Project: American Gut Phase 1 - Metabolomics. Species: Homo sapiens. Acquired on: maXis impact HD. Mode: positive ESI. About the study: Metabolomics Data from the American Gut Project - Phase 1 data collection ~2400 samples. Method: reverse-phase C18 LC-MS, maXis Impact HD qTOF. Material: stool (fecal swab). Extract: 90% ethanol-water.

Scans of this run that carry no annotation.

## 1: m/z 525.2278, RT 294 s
mz | height (%)
:-: | :-:
145.0770 | 31
145.0988 | 100
203.1391 | 51
241.1727 | 55
285.1503 | 46
346.1644 | 35
405.1845 | 53
465.2177 | 55
466.3103 | 32
492.1609 | 37

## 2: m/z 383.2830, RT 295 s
mz | height (%)
:-: | :-:
171.1371 | 100
172.1413 | 17
365.2505 | 12
366.2521 | 2
381.1932 | 2

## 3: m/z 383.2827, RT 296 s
mz | height (%)
:-: | :-:
89.0590 | 2
133.0824 | 3
171.1361 | 100
172.1393 | 17
365.2528 | 9
366.2607 | 3
381.1870 | 2

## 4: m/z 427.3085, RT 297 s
mz | height (%)
:-: | :-:
171.1370 | 100
172.1413 | 12
409.2778 | 15
410.2755 | 3
427.3060 | 2

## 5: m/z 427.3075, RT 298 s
mz | height (%)
:-: | :-:
171.1370 | 100
172.1396 | 13
177.1081 | 2
409.2788 | 14
410.2807 | 3
427.3062 | 2

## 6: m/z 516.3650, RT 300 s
mz | height (%)
:-: | :-:
89.0582 | 4
133.0841 | 5
171.1367 | 100
172.1406 | 12
177.1099 | 2
497.3309 | 21
498.3324 | 5
514.3592 | 24

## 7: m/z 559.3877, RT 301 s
mz | height (%)
:-: | :-:
89.0581 | 5
133.0846 | 4
171.1365 | 100
172.1401 | 11
177.1123 | 3
541.3588 | 25
542.3620 | 8
559.3881 | 16

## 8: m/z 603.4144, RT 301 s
mz | height (%)
:-: | :-:
89.0587 | 4
133.0830 | 4
171.1367 | 100
172.1403 | 7
585.3850 | 14
586.3871 | 4
603.4137 | 10

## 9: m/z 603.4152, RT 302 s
mz | height (%)
:-: | :-:
89.0583 | 5
133.0842 | 6
171.1368 | 100
172.1404 | 12
177.1121 | 4
585.3841 | 24
586.3887 | 7
603.4153 | 21

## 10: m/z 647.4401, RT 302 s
mz | height (%)
:-: | :-:
89.0578 | 7
133.0856 | 7
171.1369 | 100
172.1402 | 13
177.1095 | 3
629.4098 | 9
630.4147 | 3
647.4415 | 15

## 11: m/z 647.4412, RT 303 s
mz | height (%)
:-: | :-:
89.0586 | 5
133.0841 | 7
171.1367 | 100
172.1407 | 10
177.1120 | 3
629.4105 | 16
630.4180 | 5
647.4415 | 25

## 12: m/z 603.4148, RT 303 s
mz | height (%)
:-: | :-:
89.0578 | 5
133.0850 | 7
171.1370 | 100
172.1401 | 10
177.1096 | 3
585.3828 | 10
586.3879 | 5
603.4132 | 13

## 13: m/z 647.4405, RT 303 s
mz | height (%)
:-: | :-:
89.0581 | 7
133.0842 | 6
171.1367 | 100
172.1394 | 8
177.1121 | 4
629.4109 | 17
630.4142 | 7
647.4407 | 25

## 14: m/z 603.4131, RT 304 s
mz | height (%)
:-: | :-:
89.0586 | 5
133.0837 | 6
171.1364 | 100
172.1395 | 10
177.1106 | 3
585.3856 | 15
586.3826 | 6
603.4153 | 19

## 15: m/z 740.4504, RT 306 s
mz | height (%)
:-: | :-:
133.0866 | 2
171.1363 | 9
172.1424 | 4
221.1385 | 2
379.2343 | 2
595.3315 | 3
641.8184 | 2
738.4139 | 2
738.4968 | 2
740.4512 | 100

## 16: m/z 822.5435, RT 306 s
mz | height (%)
:-: | :-:
89.0580 | 9
133.0823 | 8
171.1372 | 100
172.1382 | 8
177.1167 | 6
303.2167 | 3
633.3408 | 3
805.5140 | 6
806.5023 | 2
822.5414 | 49

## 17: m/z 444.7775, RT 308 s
mz | height (%)
:-: | :-:
89.0574 | 17
125.0934 | 7
133.0844 | 14
171.1374 | 100
177.1101 | 13
203.1743 | 9
233.1387 | 8
276.1591 | 10
429.1001 | 7
436.2567 | 8

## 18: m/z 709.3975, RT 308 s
mz | height (%)
:-: | :-:
161.0955 | 6
171.1404 | 10
229.2160 | 10
265.1635 | 6
311.1570 | 7
319.1300 | 5
375.6522 | 6
413.2619 | 8
591.2888 | 6
709.4030 | 100

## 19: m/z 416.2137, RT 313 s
mz | height (%)
:-: | :-:
107.0882 | 5
119.0559 | 8
119.0839 | 100
120.0873 | 23
129.0553 | 6
135.0786 | 19
281.1382 | 7
391.1450 | 5
408.6538 | 3
416.2120 | 6

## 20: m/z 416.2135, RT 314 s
mz | height (%)
:-: | :-:
79.0542 | 3
107.0863 | 4
119.0843 | 100
120.0884 | 12
135.0806 | 17
136.0809 | 5
146.1627 | 5
356.2595 | 4
357.1411 | 4
409.1595 | 3

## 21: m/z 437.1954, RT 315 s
mz | height (%)
:-: | :-:
103.0445 | 9
109.0913 | 7
152.8833 | 9
191.0670 | 7
311.2835 | 8
373.1370 | 7
377.2215 | 7
400.8489 | 7
432.1306 | 7
437.1960 | 100

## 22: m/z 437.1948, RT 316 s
mz | height (%)
:-: | :-:
165.0126 | 8
229.1045 | 9
258.1164 | 9
303.1387 | 8
341.0618 | 9
403.2040 | 9
405.1577 | 13
407.1678 | 12
414.1650 | 8
437.1922 | 100

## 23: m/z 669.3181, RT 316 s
mz | height (%)
:-: | :-:
119.0856 | 11
247.1471 | 12
287.1019 | 12
343.1304 | 34
357.1449 | 100
358.1516 | 37
431.1822 | 10
496.0699 | 10
666.3674 | 10
669.3171 | 14

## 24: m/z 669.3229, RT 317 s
mz | height (%)
:-: | :-:
133.0904 | 11
302.2108 | 11
324.2644 | 12
328.1464 | 13
357.1418 | 100
358.1508 | 31
359.1472 | 22
376.1565 | 13
398.1736 | 21
572.3767 | 11

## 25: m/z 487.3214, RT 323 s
mz | height (%)
:-: | :-:
231.1771 | 10
368.8489 | 10
381.0835 | 10
401.1700 | 13
419.1811 | 21
435.1651 | 16
442.1839 | 11
444.1430 | 13
460.1939 | 10
487.3232 | 100

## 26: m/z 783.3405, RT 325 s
mz | height (%)
:-: | :-:
185.1301 | 12
281.1930 | 25
624.3071 | 10
702.3506 | 11
717.3174 | 13
719.2783 | 15
720.0751 | 11
723.3145 | 24
724.3265 | 18
783.3466 | 100

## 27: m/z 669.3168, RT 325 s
mz | height (%)
:-: | :-:
208.1298 | 10
225.1806 | 8
305.1473 | 8
357.1426 | 100
358.1571 | 39
375.1588 | 14
470.1266 | 10
583.0239 | 11
632.3491 | 12
645.9919 | 8

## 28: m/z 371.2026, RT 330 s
mz | height (%)
:-: | :-:
124.0843 | 9
161.1333 | 10
197.1464 | 10
203.0630 | 9
215.0831 | 11
218.9575 | 9
229.1024 | 11
308.9838 | 11
339.6880 | 11
371.2000 | 100

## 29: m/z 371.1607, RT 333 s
mz | height (%)
:-: | :-:
99.0062 | 9
121.0619 | 26
125.0538 | 8
186.1359 | 11
255.1419 | 7
347.2168 | 11
352.2898 | 11
355.2498 | 7
369.2469 | 21
371.1609 | 100

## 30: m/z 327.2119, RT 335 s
mz | height (%)
:-: | :-:
85.0670 | 6
125.0532 | 3
131.0818 | 5
149.1255 | 4
184.8911 | 4
185.0204 | 4
208.1760 | 4
277.1965 | 4
303.1603 | 6
327.2112 | 100

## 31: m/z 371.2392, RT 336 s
mz | height (%)
:-: | :-:
85.0602 | 2
121.0636 | 5
135.1153 | 2
148.1181 | 2
166.9729 | 1
191.1391 | 1
213.1443 | 1
269.1890 | 1
334.2271 | 1
371.2393 | 100

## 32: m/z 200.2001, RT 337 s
mz | height (%)
:-: | :-:
81.0704 | 6
95.0861 | 4
102.0885 | 8
111.0803 | 4
128.9494 | 5
172.2209 | 7
177.0943 | 6
200.1990 | 100

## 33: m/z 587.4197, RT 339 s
mz | height (%)
:-: | :-:
89.0586 | 4
133.0837 | 4
199.1679 | 100
200.1721 | 11
569.3898 | 14
570.3909 | 4
584.2778 | 2
587.4193 | 9

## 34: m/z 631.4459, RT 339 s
mz | height (%)
:-: | :-:
89.0586 | 7
133.0846 | 4
177.1117 | 3
199.1680 | 100
200.1714 | 13
613.4162 | 12
614.4212 | 5
631.4446 | 18

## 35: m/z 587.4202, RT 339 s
mz | height (%)
:-: | :-:
89.0586 | 4
133.0847 | 5
177.1118 | 3
199.1678 | 100
200.1716 | 9
331.2478 | 2
569.3887 | 17
570.3926 | 6
587.4203 | 16

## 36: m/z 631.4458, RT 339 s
mz | height (%)
:-: | :-:
89.0585 | 5
133.0851 | 4
199.1679 | 100
200.1719 | 11
613.4170 | 9
614.4211 | 3
631.4453 | 12

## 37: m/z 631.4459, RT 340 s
mz | height (%)
:-: | :-:
89.0586 | 6
133.0849 | 7
177.1108 | 3
199.1680 | 100
200.1705 | 12
613.4156 | 10
614.4149 | 3
631.4493 | 14

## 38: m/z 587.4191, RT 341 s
mz | height (%)
:-: | :-:
89.0575 | 5
133.0836 | 5
177.1115 | 3
199.1680 | 100
200.1708 | 10
569.3882 | 15
570.3924 | 5
587.4197 | 12

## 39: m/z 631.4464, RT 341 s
mz | height (%)
:-: | :-:
89.0587 | 4
133.0853 | 4
177.1077 | 3
199.1680 | 100
200.1701 | 12
613.4159 | 10
614.4193 | 3
631.4446 | 14

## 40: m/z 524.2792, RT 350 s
mz | height (%)
:-: | :-:
133.0825 | 51
147.1136 | 57
203.1810 | 44
345.2039 | 78
403.2442 | 64
404.2522 | 44
405.2187 | 51
463.2596 | 49
465.2448 | 100
466.2480 | 41

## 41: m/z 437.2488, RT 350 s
mz | height (%)
:-: | :-:
178.1668 | 34
315.2073 | 29
317.2027 | 29
319.1821 | 32
357.2441 | 48
371.1706 | 35
377.2249 | 73
379.2111 | 61
433.1932 | 30
437.2474 | 100

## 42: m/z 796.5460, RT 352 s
mz | height (%)
:-: | :-:
133.0827 | 9
177.1280 | 8
371.1763 | 9
476.2780 | 9
495.2658 | 11
596.3248 | 8
624.0800 | 8
767.8713 | 8
793.4987 | 12
796.5464 | 100

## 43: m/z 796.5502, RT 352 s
mz | height (%)
:-: | :-:
102.0663 | 6
131.0813 | 6
131.9836 | 8
171.1340 | 13
671.7072 | 6
715.5398 | 7
790.9769 | 7
793.4290 | 8
793.5812 | 11
796.5502 | 100

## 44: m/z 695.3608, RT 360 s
mz | height (%)
:-: | :-:
177.1055 | 20
247.2099 | 21
395.2673 | 25
455.2756 | 23
635.3488 | 38
637.3250 | 49
638.3203 | 28
693.3375 | 48
693.4423 | 83
695.3550 | 100

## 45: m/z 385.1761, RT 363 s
mz | height (%)
:-: | :-:
193.0503 | 5
202.1075 | 9
215.1745 | 4
239.0945 | 7
341.1861 | 5
341.2758 | 4
343.2083 | 5
344.1815 | 4
383.0296 | 8
385.1721 | 100

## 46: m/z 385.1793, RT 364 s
mz | height (%)
:-: | :-:
120.0544 | 4
123.1158 | 4
150.1317 | 5
173.0793 | 4
209.1110 | 6
256.9688 | 5
277.2152 | 4
342.2224 | 5
371.1466 | 4
385.1780 | 100

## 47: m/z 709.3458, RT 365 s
mz | height (%)
:-: | :-:
177.1094 | 12
297.2386 | 11
385.1704 | 13
409.2525 | 9
469.2570 | 9
589.2964 | 12
590.2955 | 9
649.3071 | 32
650.3230 | 12
709.3422 | 100

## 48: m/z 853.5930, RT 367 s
mz | height (%)
:-: | :-:
117.0907 | 5
121.0642 | 4
133.0866 | 5
177.1070 | 5
292.2229 | 3
615.3522 | 3
793.3501 | 3
849.6459 | 3
851.4427 | 3
853.5873 | 100

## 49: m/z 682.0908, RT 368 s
mz | height (%)
:-: | :-:
89.0577 | 69
133.0850 | 57
166.0880 | 22
177.1110 | 19
247.2032 | 28
674.3979 | 19
679.4326 | 21
680.0905 | 27
680.4383 | 53
682.0858 | 100

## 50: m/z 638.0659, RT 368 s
mz | height (%)
:-: | :-:
89.0580 | 100
121.0618 | 50
133.0849 | 74
177.1094 | 55
333.2128 | 33
451.2294 | 84
617.3922 | 32
635.4017 | 49
636.4121 | 35
638.0600 | 71

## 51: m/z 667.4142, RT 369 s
mz | height (%)
:-: | :-:
80.0545 | 40
121.0640 | 48
133.0857 | 97
175.0968 | 64
177.1123 | 100
291.2253 | 50
451.2325 | 34
665.4308 | 47
665.7615 | 42
667.4104 | 81

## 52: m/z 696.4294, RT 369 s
mz | height (%)
:-: | :-:
89.0580 | 71
133.0834 | 77
147.1153 | 33
177.1093 | 55
517.2798 | 44
577.2994 | 41
637.3124 | 100
638.3250 | 67
694.7814 | 42
696.4277 | 80

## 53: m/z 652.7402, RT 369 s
mz | height (%)
:-: | :-:
85.0991 | 22
89.0579 | 53
133.0852 | 58
177.1121 | 39
199.1229 | 21
221.1374 | 20
291.2294 | 24
650.7463 | 31
651.0865 | 48
652.7369 | 100

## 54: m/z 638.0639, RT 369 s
mz | height (%)
:-: | :-:
89.0583 | 100
121.0631 | 33
133.0845 | 96
177.1107 | 46
221.1378 | 26
632.3865 | 28
635.3983 | 27
636.0712 | 52
636.4069 | 67
638.0593 | 83

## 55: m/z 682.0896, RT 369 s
mz | height (%)
:-: | :-:
89.0573 | 66
133.0847 | 100
177.1140 | 59
221.1331 | 36
291.2324 | 24
679.4263 | 27
679.4646 | 22
680.1041 | 37
680.4342 | 76
682.0795 | 24

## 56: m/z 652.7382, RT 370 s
mz | height (%)
:-: | :-:
85.1009 | 43
89.0584 | 62
102.0674 | 28
133.0845 | 100
177.1103 | 37
247.2058 | 33
355.2280 | 30
650.7471 | 46
651.0825 | 51
652.7333 | 86

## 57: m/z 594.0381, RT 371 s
mz | height (%)
:-: | :-:
80.0541 | 41
89.0584 | 95
121.0646 | 43
133.0835 | 100
177.1118 | 74
188.1027 | 33
247.2024 | 38
586.3738 | 48
592.0537 | 38
594.0320 | 54

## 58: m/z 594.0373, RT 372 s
mz | height (%)
:-: | :-:
85.0995 | 26
89.0584 | 60
133.0842 | 100
166.0891 | 25
177.1107 | 54
451.2301 | 21
588.0223 | 21
592.0411 | 22
592.3815 | 21
594.0337 | 51

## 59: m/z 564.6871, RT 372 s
mz | height (%)
:-: | :-:
85.0996 | 52
89.0577 | 100
133.0845 | 74
166.0896 | 29
177.1092 | 64
188.1037 | 32
232.1270 | 29
247.2020 | 35
265.1639 | 29
564.6812 | 30

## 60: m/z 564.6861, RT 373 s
mz | height (%)
:-: | :-:
89.0578 | 87
121.0640 | 35
133.0850 | 100
155.0970 | 33
166.0882 | 30
177.1105 | 58
188.1020 | 35
221.1393 | 29
451.2343 | 31
564.6812 | 44

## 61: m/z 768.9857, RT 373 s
mz | height (%)
:-: | :-:
89.0582 | 29
131.0688 | 15
133.0841 | 49
177.1112 | 22
247.2064 | 16
291.2302 | 24
309.1894 | 15
766.5062 | 64
767.0070 | 39
768.9846 | 100

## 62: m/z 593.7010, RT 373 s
mz | height (%)
:-: | :-:
85.0994 | 50
89.0584 | 91
102.0661 | 28
121.0635 | 41
133.0845 | 100
177.1111 | 81
221.1365 | 26
247.2027 | 41
291.2294 | 29
592.0406 | 24

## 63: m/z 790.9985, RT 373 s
mz | height (%)
:-: | :-:
89.0582 | 25
133.0847 | 32
177.1116 | 19
227.1992 | 100
228.2014 | 15
247.2018 | 17
291.2276 | 12
788.5214 | 39
789.0198 | 27
790.9954 | 66

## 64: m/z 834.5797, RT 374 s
mz | height (%)
:-: | :-:
89.0582 | 12
133.0844 | 16
177.1091 | 4
227.1997 | 100
228.2040 | 15
639.3594 | 2
832.5479 | 4
833.0402 | 3
834.5798 | 44

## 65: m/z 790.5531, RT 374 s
mz | height (%)
:-: | :-:
89.0585 | 13
133.0847 | 13
177.1101 | 7
227.1998 | 100
228.2029 | 17
291.2277 | 2
773.5255 | 3
788.5224 | 11
789.0289 | 4
790.5544 | 44

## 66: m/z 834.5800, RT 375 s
mz | height (%)
:-: | :-:
89.0581 | 7
133.0842 | 11
177.1108 | 5
227.1995 | 100
228.2031 | 16
229.2061 | 2
817.5560 | 3
832.5511 | 3
833.0527 | 2
834.5812 | 50

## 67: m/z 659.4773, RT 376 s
mz | height (%)
:-: | :-:
89.0586 | 6
133.0848 | 6
177.1110 | 2
227.1994 | 100
228.2025 | 15
229.2060 | 2
641.4494 | 8
642.4504 | 3
659.4785 | 15

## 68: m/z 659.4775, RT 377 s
mz | height (%)
:-: | :-:
89.0581 | 4
133.0844 | 5
177.1105 | 2
227.1994 | 100
228.2026 | 15
641.4470 | 11
642.4500 | 4
659.4776 | 18

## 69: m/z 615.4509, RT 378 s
mz | height (%)
:-: | :-:
89.0588 | 5
133.0844 | 6
177.1117 | 2
227.1995 | 100
228.2027 | 15
597.4213 | 17
598.4249 | 6
615.4501 | 19

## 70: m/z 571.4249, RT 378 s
mz | height (%)
:-: | :-:
89.0582 | 4
133.0844 | 4
227.1994 | 100
228.2026 | 17
553.3941 | 14
554.3984 | 4
571.4248 | 9

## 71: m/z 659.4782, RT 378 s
mz | height (%)
:-: | :-:
89.0586 | 4
133.0844 | 6
177.1111 | 3
227.1994 | 100
228.2031 | 14
641.4480 | 9
642.4496 | 3
659.4780 | 17

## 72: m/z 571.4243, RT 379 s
mz | height (%)
:-: | :-:
89.0583 | 3
133.0847 | 4
227.1996 | 100
228.2030 | 15
553.3946 | 13
554.3983 | 5
571.4244 | 9

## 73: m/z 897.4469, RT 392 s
mz | height (%)
:-: | :-:
131.0819 | 13
717.3860 | 16
777.4147 | 13
835.4425 | 15
837.4306 | 27
893.5748 | 17
893.6462 | 14
895.4626 | 46
895.5897 | 15
897.4547 | 100

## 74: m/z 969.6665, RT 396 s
mz | height (%)
:-: | :-:
99.0753 | 6
145.0995 | 5
175.1545 | 9
458.7918 | 6
620.8868 | 6
667.3655 | 6
919.9844 | 7
922.5373 | 6
967.4665 | 18
969.6743 | 100

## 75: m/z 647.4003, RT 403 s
mz | height (%)
:-: | :-:
118.0885 | 6
131.0860 | 6
147.1171 | 6
173.1322 | 6
177.1189 | 8
227.1980 | 9
644.4031 | 9
645.3605 | 6
645.4166 | 13
647.4004 | 100

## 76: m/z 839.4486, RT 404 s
mz | height (%)
:-: | :-:
539.3291 | 14
597.3685 | 11
599.3615 | 11
600.3605 | 11
659.3752 | 14
777.4385 | 17
779.4197 | 27
836.4437 | 12
837.4676 | 28
839.4461 | 100

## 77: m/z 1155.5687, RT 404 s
mz | height (%)
:-: | :-:
735.4064 | 17
795.4269 | 13
975.4902 | 16
1036.5343 | 17
1093.5574 | 13
1094.5641 | 16
1095.5226 | 15
1152.5750 | 17
1153.5668 | 58
1155.5659 | 100

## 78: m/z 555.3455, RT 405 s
mz | height (%)
:-: | :-:
133.0852 | 13
227.1994 | 100
228.2006 | 8
231.2113 | 10
255.2288 | 38
493.2782 | 9
552.8608 | 8
553.3026 | 72
553.3725 | 9
555.3475 | 85

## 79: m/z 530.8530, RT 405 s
mz | height (%)
:-: | :-:
89.0594 | 18
133.0855 | 21
210.1168 | 14
255.2284 | 100
256.2354 | 26
257.2339 | 11
414.9733 | 10
522.3381 | 23
522.8385 | 11
529.3311 | 31

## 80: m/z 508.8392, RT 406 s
mz | height (%)
:-: | :-:
89.0598 | 7
133.0853 | 16
166.0893 | 7
227.1979 | 20
255.2316 | 100
256.2324 | 10
257.2394 | 7
500.3301 | 13
500.8240 | 7
507.2946 | 28

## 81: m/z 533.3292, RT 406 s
mz | height (%)
:-: | :-:
89.0578 | 10
133.0830 | 18
227.1977 | 11
255.2323 | 97
256.2298 | 7
283.2606 | 9
462.0424 | 9
522.3499 | 7
531.3860 | 67
533.3297 | 100

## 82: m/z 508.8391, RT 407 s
mz | height (%)
:-: | :-:
89.0574 | 14
133.0873 | 18
227.2009 | 52
228.2034 | 12
255.2298 | 100
256.2386 | 12
447.2676 | 10
465.3451 | 8
500.3263 | 13
507.2983 | 20

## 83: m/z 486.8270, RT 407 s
mz | height (%)
:-: | :-:
89.0582 | 5
131.0827 | 5
133.0835 | 10
134.0937 | 5
157.0872 | 5
177.1112 | 6
255.2312 | 100
256.2363 | 15
413.2905 | 5
485.2991 | 20

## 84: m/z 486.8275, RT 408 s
mz | height (%)
:-: | :-:
89.0593 | 17
133.0834 | 10
177.1089 | 12
211.2059 | 7
255.2311 | 100
256.2335 | 17
257.2281 | 6
373.1960 | 5
485.2726 | 13
485.3147 | 11

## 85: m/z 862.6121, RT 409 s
mz | height (%)
:-: | :-:
89.0579 | 8
133.0845 | 9
177.1102 | 3
255.2305 | 100
256.2341 | 15
257.2404 | 4
299.2581 | 3
845.5757 | 2
862.6124 | 39

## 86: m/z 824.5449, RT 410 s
mz | height (%)
:-: | :-:
255.2274 | 3
256.2365 | 2
257.2350 | 2
595.3260 | 2
820.5948 | 1
821.5799 | 1
824.5446 | 100

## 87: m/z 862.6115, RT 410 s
mz | height (%)
:-: | :-:
89.0582 | 9
133.0838 | 8
177.1105 | 5
255.2307 | 100
256.2333 | 16
862.6114 | 41

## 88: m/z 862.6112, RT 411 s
mz | height (%)
:-: | :-:
89.0587 | 2
133.0841 | 6
177.1100 | 4
255.2310 | 100
256.2361 | 16
257.2361 | 3
845.5956 | 3
862.6095 | 36

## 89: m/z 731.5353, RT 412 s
mz | height (%)
:-: | :-:
89.0584 | 5
133.0840 | 7
177.1108 | 3
255.2306 | 100
256.2337 | 16
713.5033 | 8
714.5057 | 3
731.5346 | 32

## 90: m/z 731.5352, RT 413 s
mz | height (%)
:-: | :-:
89.0584 | 6
133.0840 | 6
177.1103 | 3
255.2306 | 100
256.2336 | 14
713.5049 | 10
714.5079 | 4
731.5355 | 29

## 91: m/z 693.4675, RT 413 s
mz | height (%)
:-: | :-:
691.4607 | 100
693.4687 | 10

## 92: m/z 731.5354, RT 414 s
mz | height (%)
:-: | :-:
89.0584 | 5
133.0839 | 6
255.2306 | 100
256.2346 | 18
713.5056 | 5
714.5048 | 2
731.5361 | 15

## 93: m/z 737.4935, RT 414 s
mz | height (%)
:-: | :-:
735.4869 | 100
737.4922 | 10

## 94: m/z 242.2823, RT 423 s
mz | height (%)
:-: | :-:
85.0997 | 3
114.1337 | 2
133.9806 | 1
167.8066 | 1
202.0204 | 1
230.1122 | 1
242.2830 | 100

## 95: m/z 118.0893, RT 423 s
mz | height (%)
:-: | :-:
118.0635 | 10
118.0846 | 100
118.2781 | 7

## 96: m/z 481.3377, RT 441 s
mz | height (%)
:-: | :-:
89.0563 | 17
90.0601 | 10
102.0683 | 7
133.0858 | 25
177.1118 | 9
217.1916 | 8
283.2617 | 100
284.2703 | 26
435.6707 | 7
479.3356 | 44

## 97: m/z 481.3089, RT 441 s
mz | height (%)
:-: | :-:
89.0563 | 12
95.0835 | 8
124.0774 | 10
133.0843 | 17
177.1169 | 7
283.1788 | 9
283.2617 | 97
284.2664 | 30
479.3288 | 25
481.3067 | 100

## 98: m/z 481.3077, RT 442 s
mz | height (%)
:-: | :-:
89.0582 | 14
133.0837 | 14
175.0920 | 2
177.1133 | 11
203.1341 | 2
283.1979 | 3
283.2634 | 65
284.2675 | 23
479.3272 | 8
481.3073 | 100

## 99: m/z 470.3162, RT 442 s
mz | height (%)
:-: | :-:
89.0560 | 7
166.0886 | 14
177.1128 | 9
221.1361 | 7
261.1804 | 7
283.2628 | 100
284.2636 | 11
353.1488 | 6
467.2899 | 6
467.7958 | 8

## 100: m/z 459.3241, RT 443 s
mz | height (%)
:-: | :-:
87.0450 | 4
89.0588 | 9
123.1177 | 8
133.0867 | 15
199.1237 | 11
205.1965 | 4
221.1351 | 9
283.2610 | 100
284.2692 | 7
457.3467 | 40
